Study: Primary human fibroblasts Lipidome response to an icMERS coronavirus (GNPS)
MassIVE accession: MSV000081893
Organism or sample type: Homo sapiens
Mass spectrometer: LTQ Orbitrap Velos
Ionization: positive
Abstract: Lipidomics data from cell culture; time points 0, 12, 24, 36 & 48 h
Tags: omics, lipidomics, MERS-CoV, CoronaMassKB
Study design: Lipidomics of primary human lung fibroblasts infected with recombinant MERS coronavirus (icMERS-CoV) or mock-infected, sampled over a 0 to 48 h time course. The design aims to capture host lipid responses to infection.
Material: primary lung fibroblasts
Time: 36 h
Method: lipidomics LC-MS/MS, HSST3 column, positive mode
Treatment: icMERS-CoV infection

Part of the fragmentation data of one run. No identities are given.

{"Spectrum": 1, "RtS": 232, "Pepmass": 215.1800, "ions": [[74.078, 92], [97.075, 42], [116.077, 22], [121.100, 10], [123.111, 40], [138.140, 65], [155.099, 8], [156.122, 100], [157.019, 12], [159.149, 10], [181.199, 12], [182.173, 34], [197.214, 22], [198.248, 14]]}

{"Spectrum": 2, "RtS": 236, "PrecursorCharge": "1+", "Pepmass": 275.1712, "ions": [[111.080, 17], [113.060, 30], [114.062, 17], [140.142, 21], [164.990, 13], [171.112, 45], [194.125, 49], [212.135, 49], [222.119, 50], [233.110, 13], [240.131, 100], [257.113, 16], [257.151, 15], [258.140, 25]]}

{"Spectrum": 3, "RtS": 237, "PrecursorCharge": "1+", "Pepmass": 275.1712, "ions": [[59.040, 93], [174.189, 2], [217.181, 3], [229.099, 4], [233.164, 6], [240.123, 23], [247.205, 3], [257.132, 28], [258.135, 100]]}

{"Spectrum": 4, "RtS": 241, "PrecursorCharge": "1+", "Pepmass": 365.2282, "ions": [[227.204, 12], [249.222, 13], [251.202, 10], [289.181, 9], [302.205, 14], [305.167, 22], [307.286, 17], [319.255, 11], [321.267, 17], [329.194, 19], [333.237, 16], [347.316, 100], [348.277, 31], [356.276, 14]]}

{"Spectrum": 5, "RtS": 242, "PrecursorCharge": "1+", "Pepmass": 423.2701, "ions": [[95.948, 13], [106.879, 19], [133.085, 21], [181.084, 20], [191.040, 100], [225.131, 15], [225.806, 15], [246.772, 13], [255.072, 26], [363.176, 20]]}

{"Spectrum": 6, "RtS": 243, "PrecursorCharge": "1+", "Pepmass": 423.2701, "ions": [[223.118, 12], [285.217, 11], [291.249, 14], [303.199, 18], [329.196, 17], [363.245, 32], [364.275, 16], [365.258, 24], [379.163, 15], [391.198, 40], [404.265, 11], [405.296, 100], [406.110, 17], [414.867, 71]]}

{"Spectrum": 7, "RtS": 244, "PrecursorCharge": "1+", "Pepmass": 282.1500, "ions": [[133.049, 44], [133.086, 30], [177.075, 34], [177.112, 30], [221.101, 4], [265.128, 100], [282.153, 11]]}

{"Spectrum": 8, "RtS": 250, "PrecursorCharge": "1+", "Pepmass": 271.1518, "ions": [[156.138, 4], [163.072, 100], [165.088, 2], [195.098, 97], [197.078, 3], [241.140, 4], [271.149, 8]]}

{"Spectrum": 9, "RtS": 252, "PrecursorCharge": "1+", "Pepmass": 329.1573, "ions": [[123.006, 11], [137.031, 32], [138.105, 5], [181.068, 20], [183.042, 35], [195.099, 17], [197.068, 33], [237.080, 5], [239.099, 8], [253.040, 4], [255.126, 100], [255.933, 4], [269.158, 4], [311.209, 6]]}

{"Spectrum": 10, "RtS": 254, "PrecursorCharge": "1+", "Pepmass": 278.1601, "ions": [[115.045, 12], [125.084, 11], [128.131, 18], [129.084, 28], [143.169, 15], [168.910, 12], [187.101, 11], [192.177, 35], [204.168, 29], [215.064, 100], [243.016, 49], [246.192, 20], [260.154, 82], [261.074, 33]]}

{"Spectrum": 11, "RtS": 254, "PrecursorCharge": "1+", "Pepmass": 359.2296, "ions": [[123.041, 100], [126.091, 11], [137.057, 58], [143.118, 23], [144.101, 34], [179.068, 15], [197.078, 66], [197.114, 9], [211.093, 57], [255.119, 14], [269.135, 10], [271.113, 37], [271.151, 10], [285.130, 38]]}

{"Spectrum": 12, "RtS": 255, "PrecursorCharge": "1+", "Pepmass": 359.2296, "ions": [[123.048, 16], [137.053, 13], [143.154, 100], [179.094, 8], [197.108, 24], [211.097, 27], [217.181, 8], [255.152, 16], [271.137, 54], [285.170, 32], [299.280, 10], [327.259, 12], [341.293, 30], [342.182, 14]]}

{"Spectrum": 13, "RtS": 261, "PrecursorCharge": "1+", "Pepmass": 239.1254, "ions": [[163.098, 100], [181.102, 3], [193.027, 3], [207.155, 3], [209.115, 19], [221.162, 14]]}

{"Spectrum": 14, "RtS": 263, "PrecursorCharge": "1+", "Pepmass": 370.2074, "ions": [[89.046, 4], [133.044, 6], [177.073, 17], [221.111, 5], [265.100, 22], [352.335, 4], [353.220, 100], [370.208, 3]]}

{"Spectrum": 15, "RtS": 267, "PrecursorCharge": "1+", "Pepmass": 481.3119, "ions": [[123.051, 14], [155.140, 10], [157.019, 38], [181.115, 12], [295.334, 13], [353.279, 9], [367.250, 13], [369.152, 76], [387.285, 88], [405.256, 82], [423.360, 36], [463.358, 65], [464.401, 27], [472.826, 100]]}

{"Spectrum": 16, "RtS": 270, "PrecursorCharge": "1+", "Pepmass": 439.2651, "ions": [[223.133, 13], [267.191, 14], [307.275, 29], [309.202, 12], [325.090, 16], [351.268, 24], [365.332, 19], [375.241, 13], [379.366, 50], [381.122, 49], [407.306, 30], [421.224, 100], [422.269, 17], [430.407, 20]]}

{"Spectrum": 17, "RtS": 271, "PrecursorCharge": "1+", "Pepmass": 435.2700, "ions": [[210.943, 13], [227.202, 10], [250.106, 11], [271.180, 10], [287.205, 10], [320.996, 26], [322.979, 100], [324.983, 24], [361.227, 20], [375.333, 14], [377.310, 27], [417.363, 54], [418.336, 15], [435.267, 49]]}

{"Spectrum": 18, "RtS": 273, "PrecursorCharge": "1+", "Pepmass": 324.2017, "ions": [[138.090, 23], [139.074, 19], [140.143, 79], [152.107, 25], [166.802, 19], [170.000, 19], [277.163, 20], [277.194, 39], [293.133, 100], [305.084, 22], [306.167, 61], [306.201, 27], [306.253, 66], [318.041, 22]]}

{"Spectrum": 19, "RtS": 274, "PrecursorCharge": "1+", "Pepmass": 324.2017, "ions": [[169.173, 8], [218.256, 7], [253.271, 10], [254.277, 7], [264.245, 22], [266.269, 16], [267.262, 15], [278.327, 16], [289.216, 11], [292.267, 22], [296.294, 14], [306.354, 100], [307.274, 26], [315.769, 16]]}

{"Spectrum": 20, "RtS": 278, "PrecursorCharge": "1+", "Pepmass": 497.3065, "ions": [[195.075, 9], [227.118, 4], [239.101, 10], [241.069, 2], [271.138, 25], [315.131, 18], [401.313, 2], [433.227, 10], [437.317, 2], [439.337, 4], [465.280, 100], [479.267, 3], [488.366, 14], [497.310, 19]]}

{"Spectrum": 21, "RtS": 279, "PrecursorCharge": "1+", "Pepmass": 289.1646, "ions": [[171.205, 15], [229.097, 13], [231.087, 9], [232.293, 7], [243.247, 17], [244.179, 7], [247.200, 7], [253.206, 10], [254.211, 14], [255.171, 8], [257.100, 21], [261.197, 26], [271.137, 100], [272.132, 90]]}

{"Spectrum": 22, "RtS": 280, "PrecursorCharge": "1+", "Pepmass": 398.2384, "ions": [[255.135, 7], [266.152, 6], [267.122, 17], [295.267, 23], [310.298, 12], [325.169, 6], [329.219, 16], [338.264, 18], [340.238, 7], [363.055, 100], [366.272, 22], [367.295, 7], [380.260, 47], [381.203, 40]]}

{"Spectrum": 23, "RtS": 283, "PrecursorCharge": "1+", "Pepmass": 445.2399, "ions": [[137.004, 11], [181.045, 35], [183.006, 9], [195.051, 67], [237.080, 12], [239.089, 15], [253.103, 69], [255.107, 8], [297.218, 8], [311.210, 39], [313.173, 45], [371.204, 100], [385.218, 9], [429.069, 71]]}

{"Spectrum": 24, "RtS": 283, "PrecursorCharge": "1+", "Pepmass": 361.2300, "ions": [[123.041, 69], [137.057, 56], [139.072, 28], [155.067, 86], [160.096, 24], [181.083, 31], [195.098, 35], [197.078, 72], [211.093, 33], [213.109, 43], [229.104, 38], [255.120, 100], [269.135, 41], [329.157, 27]]}

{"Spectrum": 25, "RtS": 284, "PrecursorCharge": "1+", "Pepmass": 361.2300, "ions": [[123.060, 30], [195.147, 35], [197.155, 41], [211.263, 31], [213.174, 41], [229.098, 33], [255.201, 56], [269.184, 49], [271.259, 34], [287.224, 72], [316.305, 30], [329.230, 53], [343.298, 100], [344.235, 68]]}

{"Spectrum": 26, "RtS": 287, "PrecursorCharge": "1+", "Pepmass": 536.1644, "ions": [[147.065, 3], [149.044, 51], [167.055, 15], [221.083, 11], [223.063, 11], [225.042, 4], [239.094, 7], [281.050, 61], [299.061, 100], [326.965, 5], [341.017, 9], [344.975, 21], [359.027, 15], [415.035, 47]]}

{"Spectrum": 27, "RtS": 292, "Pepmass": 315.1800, "ions": [[163.072, 100], [177.088, 14], [207.098, 13], [209.114, 10], [239.124, 43]]}

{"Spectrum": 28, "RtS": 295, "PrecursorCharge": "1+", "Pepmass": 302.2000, "ions": [[102.113, 10], [123.151, 8], [169.083, 11], [202.102, 15], [239.238, 24], [242.230, 7], [243.158, 8], [249.180, 7], [257.190, 11], [266.134, 6], [267.197, 49], [284.279, 50], [285.172, 100], [287.238, 10]]}

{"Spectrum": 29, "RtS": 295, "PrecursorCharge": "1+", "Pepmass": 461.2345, "ions": [[123.041, 28], [137.057, 29], [181.083, 46], [183.062, 20], [195.099, 64], [197.078, 19], [237.145, 14], [253.140, 21], [255.120, 96], [269.135, 40], [313.162, 25], [329.157, 32], [387.200, 30], [461.234, 100]]}

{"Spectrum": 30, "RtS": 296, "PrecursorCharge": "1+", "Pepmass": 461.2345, "ions": [[137.071, 15], [181.037, 19], [195.080, 47], [197.036, 18], [237.126, 15], [253.196, 24], [255.128, 97], [269.141, 55], [313.256, 29], [329.151, 53], [387.226, 100], [414.268, 12], [429.349, 13], [443.328, 13]]}

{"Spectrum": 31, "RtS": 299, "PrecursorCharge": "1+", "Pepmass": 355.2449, "ions": [[165.035, 5], [195.092, 47], [209.078, 4], [223.201, 3], [241.166, 100], [247.182, 2], [267.112, 5], [277.206, 14], [285.142, 80], [295.210, 2], [309.219, 5], [323.219, 8], [337.244, 8]]}

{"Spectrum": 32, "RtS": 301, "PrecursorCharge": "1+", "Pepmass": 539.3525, "ions": [[122.979, 17], [157.038, 10], [181.074, 31], [215.042, 65], [283.056, 9], [409.294, 12], [427.359, 18], [445.266, 80], [462.521, 10], [463.315, 100], [481.318, 45], [506.171, 27], [521.322, 27], [522.200, 99]]}

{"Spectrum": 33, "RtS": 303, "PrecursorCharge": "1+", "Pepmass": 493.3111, "ions": [[271.153, 17], [301.193, 17], [361.308, 19], [387.271, 22], [399.363, 22], [405.290, 22], [417.289, 41], [419.333, 49], [433.363, 22], [435.363, 100], [457.434, 18], [461.321, 33], [475.356, 90], [476.374, 17]]}

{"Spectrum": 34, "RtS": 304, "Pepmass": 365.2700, "ions": [[119.048, 12], [251.182, 10], [265.160, 6], [289.149, 7], [293.191, 6], [295.161, 8], [305.197, 15], [307.147, 26], [319.234, 7], [329.290, 12], [330.238, 6], [333.070, 18], [347.235, 100], [348.167, 18]]}

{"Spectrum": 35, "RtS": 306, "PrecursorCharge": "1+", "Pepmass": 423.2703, "ions": [[213.180, 8], [215.150, 5], [329.261, 17], [335.311, 10], [347.205, 100], [363.190, 10], [364.300, 6], [365.247, 55], [377.268, 5], [387.243, 6], [391.161, 13], [405.312, 39], [406.288, 5], [423.271, 28]]}

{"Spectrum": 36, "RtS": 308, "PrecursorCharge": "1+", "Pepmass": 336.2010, "ions": [[97.043, 9], [99.065, 10], [101.046, 11], [113.078, 10], [115.082, 8], [123.082, 15], [141.180, 8], [262.141, 9], [273.227, 7], [276.301, 10], [301.263, 27], [304.193, 11], [318.209, 100], [319.284, 42]]}

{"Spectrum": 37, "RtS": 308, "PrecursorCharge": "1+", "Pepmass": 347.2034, "ions": [[113.059, 42], [123.080, 64], [137.096, 34], [139.074, 34], [140.143, 33], [151.809, 31], [219.135, 52], [221.784, 34], [243.133, 94], [270.167, 39], [275.160, 100], [287.157, 58], [312.953, 32], [329.135, 33]]}

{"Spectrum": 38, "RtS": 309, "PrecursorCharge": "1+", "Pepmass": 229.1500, "ions": [[96.080, 80], [116.046, 3], [141.121, 3], [151.175, 3], [156.062, 63], [169.108, 100], [169.928, 3], [171.194, 4], [173.110, 3], [183.125, 21], [193.168, 11], [201.171, 3], [211.098, 39], [212.218, 3]]}

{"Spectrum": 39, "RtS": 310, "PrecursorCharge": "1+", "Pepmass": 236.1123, "ions": [[159.056, 100], [160.008, 4], [176.054, 6], [177.177, 3], [178.172, 3], [208.217, 4], [218.174, 23], [219.118, 11]]}

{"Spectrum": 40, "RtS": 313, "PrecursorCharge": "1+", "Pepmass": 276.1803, "ions": [[127.021, 2], [131.011, 6], [171.133, 4], [241.071, 14], [258.221, 11], [259.125, 100], [259.778, 3]]}

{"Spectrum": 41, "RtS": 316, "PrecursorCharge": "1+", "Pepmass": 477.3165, "ions": [[255.113, 48], [269.128, 38], [271.169, 55], [285.154, 30], [295.271, 37], [329.182, 40], [345.222, 33], [383.186, 49], [401.350, 40], [403.253, 100], [419.152, 38], [445.409, 65], [459.454, 86], [460.322, 57]]}

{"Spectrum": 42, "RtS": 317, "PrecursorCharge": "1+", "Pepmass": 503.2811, "ions": [[137.057, 10], [181.083, 24], [195.099, 48], [197.114, 11], [239.125, 22], [253.141, 57], [255.120, 9], [297.167, 19], [311.182, 58], [355.208, 9], [369.224, 22], [371.204, 24], [429.245, 38], [503.281, 100]]}

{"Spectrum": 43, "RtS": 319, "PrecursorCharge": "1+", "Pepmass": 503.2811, "ions": [[181.074, 15], [195.066, 49], [239.096, 16], [253.133, 72], [281.128, 11], [297.259, 13], [311.186, 70], [365.352, 12], [369.240, 41], [371.228, 39], [383.238, 15], [429.266, 100], [443.310, 18], [485.272, 13]]}

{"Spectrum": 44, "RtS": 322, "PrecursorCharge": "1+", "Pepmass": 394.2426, "ions": [[135.080, 12], [209.117, 100], [282.203, 2], [292.202, 4], [376.260, 4]]}

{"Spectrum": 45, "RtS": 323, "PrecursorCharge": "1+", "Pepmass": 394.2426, "ions": [[191.096, 2], [209.147, 20], [375.740, 3], [377.243, 100]]}

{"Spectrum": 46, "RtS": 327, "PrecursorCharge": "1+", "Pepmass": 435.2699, "ions": [[98.984, 85], [139.072, 8], [143.118, 100], [155.118, 10], [183.099, 9], [195.098, 12], [209.151, 7], [210.950, 18], [221.150, 49], [233.150, 39], [255.119, 7], [265.176, 8], [281.183, 16], [293.183, 44]]}

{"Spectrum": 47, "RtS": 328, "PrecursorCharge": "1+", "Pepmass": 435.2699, "ions": [[143.066, 18], [221.080, 29], [253.152, 24], [265.236, 29], [281.164, 66], [293.152, 45], [320.901, 27], [322.921, 56], [324.976, 27], [365.242, 30], [375.297, 25], [377.231, 26], [403.289, 75], [417.357, 100]]}

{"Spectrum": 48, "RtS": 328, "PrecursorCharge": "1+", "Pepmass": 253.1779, "ions": [[113.060, 8], [123.080, 5], [125.096, 5], [137.096, 3], [140.107, 4], [151.072, 100], [171.099, 4], [183.098, 76], [193.122, 3], [195.101, 7], [221.150, 6], [235.132, 8], [235.168, 6], [253.177, 30]]}

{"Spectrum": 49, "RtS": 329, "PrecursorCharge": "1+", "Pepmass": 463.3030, "ions": [[123.041, 29], [123.080, 28], [137.057, 27], [171.148, 89], [172.152, 36], [181.023, 100], [184.169, 38], [195.099, 34], [251.161, 84], [255.117, 32], [255.156, 26], [292.201, 51], [305.099, 44], [359.190, 43]]}

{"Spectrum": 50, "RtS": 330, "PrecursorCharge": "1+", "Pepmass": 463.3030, "ions": [[255.202, 12], [305.133, 10], [359.291, 10], [369.268, 20], [387.206, 26], [389.379, 12], [403.244, 16], [405.255, 66], [428.341, 12], [431.280, 32], [433.376, 13], [444.406, 9], [445.343, 77], [446.266, 100]]}

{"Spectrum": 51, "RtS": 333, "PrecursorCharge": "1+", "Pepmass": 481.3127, "ions": [[157.012, 8], [215.118, 6], [273.189, 4], [369.265, 5], [371.392, 5], [379.312, 8], [387.366, 7], [405.266, 100], [421.406, 9], [422.659, 7], [423.339, 68], [449.295, 7], [463.375, 19], [481.320, 14]]}

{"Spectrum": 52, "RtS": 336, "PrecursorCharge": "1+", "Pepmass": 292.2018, "ions": [[113.040, 2], [131.099, 3], [209.210, 19], [218.152, 4], [221.135, 100], [222.096, 34], [233.166, 3], [234.179, 3], [246.254, 2], [259.993, 4], [273.237, 4], [274.221, 31], [275.121, 12]]}

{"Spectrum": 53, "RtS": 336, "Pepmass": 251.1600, "ions": [[113.060, 3], [119.049, 3], [123.080, 10], [149.060, 7], [151.073, 60], [187.148, 3], [191.143, 4], [193.122, 2], [205.122, 3], [209.153, 3], [221.151, 5], [233.117, 4], [233.151, 13], [251.162, 100]]}

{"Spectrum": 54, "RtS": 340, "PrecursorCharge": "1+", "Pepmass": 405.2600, "ions": [[91.054, 100], [97.065, 50], [99.044, 49], [115.075, 37], [123.079, 92], [123.117, 33], [126.096, 35], [140.143, 66], [165.091, 39], [197.077, 40], [209.149, 39], [292.199, 39], [347.185, 42], [387.199, 39]]}

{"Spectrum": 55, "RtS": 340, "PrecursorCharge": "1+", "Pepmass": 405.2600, "ions": [[273.247, 9], [285.299, 9], [292.321, 33], [331.221, 12], [342.286, 12], [345.192, 23], [347.258, 25], [359.328, 21], [360.253, 55], [369.314, 14], [370.317, 11], [373.259, 22], [387.281, 100], [388.323, 48]]}

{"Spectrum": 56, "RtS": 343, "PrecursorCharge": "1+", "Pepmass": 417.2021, "ions": [[255.207, 20], [265.180, 16], [315.206, 25], [329.223, 64], [343.263, 17], [359.276, 18], [371.205, 17], [381.309, 24], [382.231, 20], [385.254, 36], [398.270, 29], [399.273, 100], [400.202, 44], [408.762, 55]]}

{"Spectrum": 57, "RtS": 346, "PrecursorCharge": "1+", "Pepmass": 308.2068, "ions": [[164.094, 7], [194.193, 3], [202.209, 3], [231.225, 4], [234.252, 5], [247.114, 3], [248.146, 7], [250.231, 10], [254.182, 3], [272.258, 6], [276.255, 6], [280.314, 4], [290.187, 100], [291.156, 27]]}

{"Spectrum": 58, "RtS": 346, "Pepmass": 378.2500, "ions": [[97.065, 61], [99.044, 83], [109.065, 33], [111.081, 29], [113.060, 100], [115.076, 40], [121.100, 26], [123.080, 65], [140.143, 41], [164.106, 45], [199.122, 27], [303.197, 64], [320.192, 30], [360.223, 97]]}

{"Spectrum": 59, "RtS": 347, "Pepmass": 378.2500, "ions": [[99.098, 11], [111.137, 10], [113.053, 13], [115.052, 11], [123.045, 11], [157.050, 16], [292.186, 21], [303.229, 11], [320.252, 14], [342.258, 10], [343.233, 23], [346.271, 13], [360.251, 82], [361.140, 100]]}

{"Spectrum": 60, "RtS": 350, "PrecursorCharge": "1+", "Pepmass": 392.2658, "ions": [[97.065, 43], [99.044, 29], [111.080, 30], [113.059, 42], [149.023, 56], [150.026, 42], [287.158, 25], [289.201, 57], [290.204, 25], [307.212, 100], [308.217, 65], [334.212, 32], [373.256, 28], [374.265, 26]]}

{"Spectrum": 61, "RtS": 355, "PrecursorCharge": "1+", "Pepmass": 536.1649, "ions": [[149.044, 49], [167.055, 14], [195.098, 7], [221.084, 10], [223.063, 10], [239.094, 6], [281.051, 58], [299.061, 100], [309.203, 16], [326.964, 4], [341.017, 8], [344.976, 21], [359.028, 16], [415.035, 46]]}

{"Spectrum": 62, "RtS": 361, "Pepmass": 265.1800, "ions": [[123.070, 5], [137.035, 7], [149.049, 24], [189.182, 4], [195.139, 10], [201.189, 4], [205.162, 8], [207.145, 11], [219.131, 15], [223.234, 8], [229.123, 9], [233.117, 34], [237.094, 6], [247.139, 100]]}

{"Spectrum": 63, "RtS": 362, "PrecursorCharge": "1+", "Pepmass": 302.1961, "ions": [[97.065, 13], [99.044, 24], [102.091, 18], [113.059, 6], [115.075, 6], [123.117, 11], [127.075, 4], [140.107, 6], [157.086, 5], [202.107, 7], [215.128, 6], [246.123, 14], [275.175, 100], [302.195, 36]]}

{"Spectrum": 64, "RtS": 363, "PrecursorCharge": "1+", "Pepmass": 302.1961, "ions": [[95.051, 5], [97.124, 9], [99.056, 3], [123.146, 4], [157.068, 12], [167.199, 5], [227.161, 4], [239.141, 4], [246.222, 11], [267.280, 17], [270.203, 6], [275.202, 14], [284.193, 25], [285.186, 100]]}

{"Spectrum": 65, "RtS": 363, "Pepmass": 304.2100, "ions": [[99.080, 5], [113.060, 26], [121.101, 9], [127.075, 9], [132.102, 9], [139.112, 7], [148.025, 100], [149.059, 6], [204.077, 7], [211.132, 14], [220.108, 6], [272.092, 6], [286.149, 10], [286.182, 10]]}

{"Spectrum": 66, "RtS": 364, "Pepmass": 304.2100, "ions": [[99.042, 8], [125.083, 11], [148.086, 25], [169.116, 21], [185.138, 15], [211.123, 66], [251.166, 21], [260.274, 12], [268.332, 10], [269.299, 15], [272.238, 15], [286.157, 82], [287.146, 100], [304.213, 81]]}

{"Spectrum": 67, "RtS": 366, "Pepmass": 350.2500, "ions": [[184.209, 15], [185.192, 22], [250.069, 16], [266.156, 16], [287.267, 7], [290.210, 8], [292.199, 49], [293.124, 11], [303.237, 8], [315.258, 8], [318.131, 17], [322.279, 8], [332.201, 100], [333.183, 47]]}

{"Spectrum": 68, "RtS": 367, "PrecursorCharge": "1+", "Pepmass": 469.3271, "ions": [[102.076, 3], [112.057, 3], [168.098, 100], [168.877, 3], [286.151, 4], [337.292, 4], [391.339, 2], [395.324, 4], [409.337, 7], [411.293, 3], [437.287, 4], [451.319, 11], [460.936, 19]]}

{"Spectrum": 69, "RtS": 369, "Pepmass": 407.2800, "ions": [[88.113, 30], [304.191, 71], [305.184, 60], [320.265, 15], [323.247, 9], [334.310, 15], [347.179, 22], [349.316, 22], [362.202, 15], [372.286, 22], [375.105, 37], [388.342, 11], [389.261, 100], [390.210, 66]]}

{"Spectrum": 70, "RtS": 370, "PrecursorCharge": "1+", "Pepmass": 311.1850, "ions": [[149.161, 6], [157.193, 6], [177.088, 6], [195.075, 8], [205.233, 6], [223.190, 15], [237.176, 17], [251.200, 15], [253.221, 18], [255.140, 18], [265.234, 6], [275.224, 13], [279.131, 20], [293.186, 100]]}

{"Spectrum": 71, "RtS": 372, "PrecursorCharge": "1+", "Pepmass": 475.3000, "ions": [[271.241, 15], [345.270, 27], [381.188, 13], [387.277, 29], [399.283, 15], [401.338, 27], [415.214, 26], [417.337, 46], [440.273, 19], [443.315, 45], [456.490, 14], [457.362, 100], [458.380, 54], [467.110, 17]]}

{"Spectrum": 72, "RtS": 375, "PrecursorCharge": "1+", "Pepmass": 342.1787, "ions": [[213.008, 9], [214.116, 4], [254.228, 5], [258.185, 9], [265.213, 4], [279.226, 4], [282.161, 6], [284.325, 5], [297.232, 7], [306.247, 7], [307.210, 11], [310.244, 13], [324.254, 48], [325.200, 100]]}

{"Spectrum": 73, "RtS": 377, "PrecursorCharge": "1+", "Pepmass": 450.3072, "ions": [[123.066, 4], [292.243, 4], [374.396, 5], [390.408, 6], [391.291, 29], [392.266, 100], [393.175, 9], [394.175, 13], [399.334, 6], [405.254, 6], [415.321, 11], [418.384, 11], [432.265, 30], [433.298, 25]]}

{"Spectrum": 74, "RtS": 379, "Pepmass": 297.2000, "ions": [[102.091, 36], [112.039, 8], [163.131, 4], [165.088, 4], [195.100, 16], [196.096, 100], [219.157, 6], [223.152, 3], [227.124, 9], [233.150, 7], [253.191, 38], [265.177, 9], [279.157, 4], [297.201, 29]]}

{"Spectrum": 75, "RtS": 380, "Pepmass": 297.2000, "ions": [[102.111, 10], [195.212, 8], [196.129, 100], [196.923, 4], [219.162, 4], [223.219, 3], [227.187, 7], [237.263, 5], [239.257, 3], [251.239, 3], [253.231, 24], [261.303, 4], [265.213, 28], [279.229, 30]]}

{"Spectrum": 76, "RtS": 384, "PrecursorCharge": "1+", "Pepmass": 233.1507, "ions": [[111.109, 9], [135.111, 6], [147.152, 7], [149.109, 29], [151.154, 9], [163.052, 11], [173.203, 13], [175.140, 13], [177.083, 13], [187.174, 45], [191.125, 29], [205.147, 43], [215.144, 100], [216.084, 10]]}

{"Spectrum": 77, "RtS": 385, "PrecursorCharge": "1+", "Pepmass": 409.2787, "ions": [[292.197, 21], [293.199, 21], [332.256, 3], [333.247, 6], [349.159, 3], [351.203, 2], [361.308, 4], [362.295, 2], [377.278, 2], [391.402, 12], [392.264, 100]]}

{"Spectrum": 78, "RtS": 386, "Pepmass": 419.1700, "ions": [[127.083, 7], [275.134, 6], [317.209, 55], [345.262, 7], [359.320, 8], [374.282, 100], [375.296, 6], [383.271, 9], [384.302, 6], [387.228, 17], [391.194, 12], [400.400, 10], [401.285, 75], [402.303, 46]]}

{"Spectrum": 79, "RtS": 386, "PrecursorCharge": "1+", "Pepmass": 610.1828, "ions": [[149.044, 18], [167.055, 5], [221.084, 27], [225.043, 3], [239.094, 17], [266.998, 4], [281.051, 14], [285.009, 31], [299.061, 23], [344.975, 5], [355.069, 100], [400.984, 12], [415.036, 11], [418.995, 8]]}

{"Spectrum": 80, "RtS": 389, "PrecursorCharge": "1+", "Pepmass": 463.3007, "ions": [[157.004, 23], [181.003, 12], [305.060, 22], [327.150, 15], [353.328, 10], [369.177, 75], [376.361, 10], [387.247, 55], [389.177, 11], [403.174, 31], [405.192, 79], [431.255, 28], [445.380, 100], [446.170, 85]]}

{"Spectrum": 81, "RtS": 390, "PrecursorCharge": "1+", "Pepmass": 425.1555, "ions": [[175.109, 4], [233.102, 5], [251.111, 5], [291.203, 4], [293.164, 6], [309.176, 5], [351.202, 8], [365.216, 13], [367.235, 6], [379.218, 4], [390.244, 8], [393.243, 4], [407.314, 18], [408.288, 100]]}

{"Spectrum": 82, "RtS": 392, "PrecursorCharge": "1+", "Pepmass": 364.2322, "ions": [[140.143, 29], [164.107, 3], [263.174, 5], [272.175, 3], [280.164, 3], [292.201, 7], [346.248, 100]]}

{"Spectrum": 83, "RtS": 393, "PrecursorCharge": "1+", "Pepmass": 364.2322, "ions": [[88.061, 18], [140.120, 4], [248.140, 2], [280.218, 4], [287.232, 2], [292.195, 7], [304.233, 2], [306.212, 3], [318.284, 2], [329.201, 3], [332.255, 3], [346.255, 100], [347.178, 12]]}

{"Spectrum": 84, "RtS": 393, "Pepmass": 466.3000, "ions": [[97.065, 22], [99.044, 14], [113.060, 14], [123.080, 20], [164.106, 13], [292.201, 39], [293.203, 22], [319.070, 15], [361.234, 12], [393.084, 21], [408.248, 100], [410.120, 20], [419.288, 35], [448.278, 14]]}

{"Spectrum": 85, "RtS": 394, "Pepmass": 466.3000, "ions": [[293.221, 9], [364.414, 7], [390.327, 9], [392.365, 20], [393.370, 16], [406.296, 14], [408.276, 50], [409.368, 8], [410.182, 9], [419.256, 48], [431.262, 11], [434.340, 14], [448.327, 100], [449.197, 96]]}

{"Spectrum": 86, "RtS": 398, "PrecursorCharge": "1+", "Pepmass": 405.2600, "ions": [[279.250, 5], [329.254, 10], [345.266, 17], [347.350, 26], [349.275, 6], [359.281, 6], [360.267, 46], [361.345, 6], [363.314, 6], [369.254, 7], [373.300, 24], [375.334, 6], [387.315, 100], [388.232, 92]]}

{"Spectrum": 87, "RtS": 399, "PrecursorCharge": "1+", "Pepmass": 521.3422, "ions": [[123.034, 14], [181.147, 21], [215.048, 63], [295.264, 14], [339.221, 37], [409.339, 20], [427.232, 26], [445.222, 99], [461.284, 27], [462.498, 12], [463.304, 100], [489.310, 60], [503.405, 47], [504.464, 17]]}

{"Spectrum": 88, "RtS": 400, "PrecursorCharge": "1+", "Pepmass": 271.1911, "ions": [[112.966, 10], [170.933, 11], [183.096, 12], [195.098, 11], [197.149, 9], [211.095, 10], [215.104, 7], [225.137, 27], [229.215, 8], [235.133, 20], [239.219, 6], [243.186, 8], [253.120, 100], [254.158, 73]]}

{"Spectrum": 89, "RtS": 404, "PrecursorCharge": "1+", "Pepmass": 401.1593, "ions": [[119.009, 6], [129.050, 3], [265.106, 100], [265.755, 6], [345.158, 2], [356.218, 4], [369.214, 2], [383.177, 82], [384.165, 4]]}

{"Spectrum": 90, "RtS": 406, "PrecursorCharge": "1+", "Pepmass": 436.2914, "ions": [[113.085, 7], [123.068, 8], [322.991, 13], [324.921, 13], [372.300, 9], [373.272, 45], [376.392, 10], [378.312, 34], [391.260, 16], [400.231, 10], [401.320, 16], [404.307, 20], [418.329, 100], [419.276, 24]]}

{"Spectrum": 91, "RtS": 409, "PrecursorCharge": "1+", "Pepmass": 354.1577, "ions": [[121.142, 7], [222.248, 12], [241.181, 7], [280.178, 8], [293.207, 10], [294.251, 11], [295.270, 9], [296.274, 17], [318.347, 10], [319.274, 10], [322.270, 13], [335.391, 13], [336.268, 100], [337.269, 24]]}
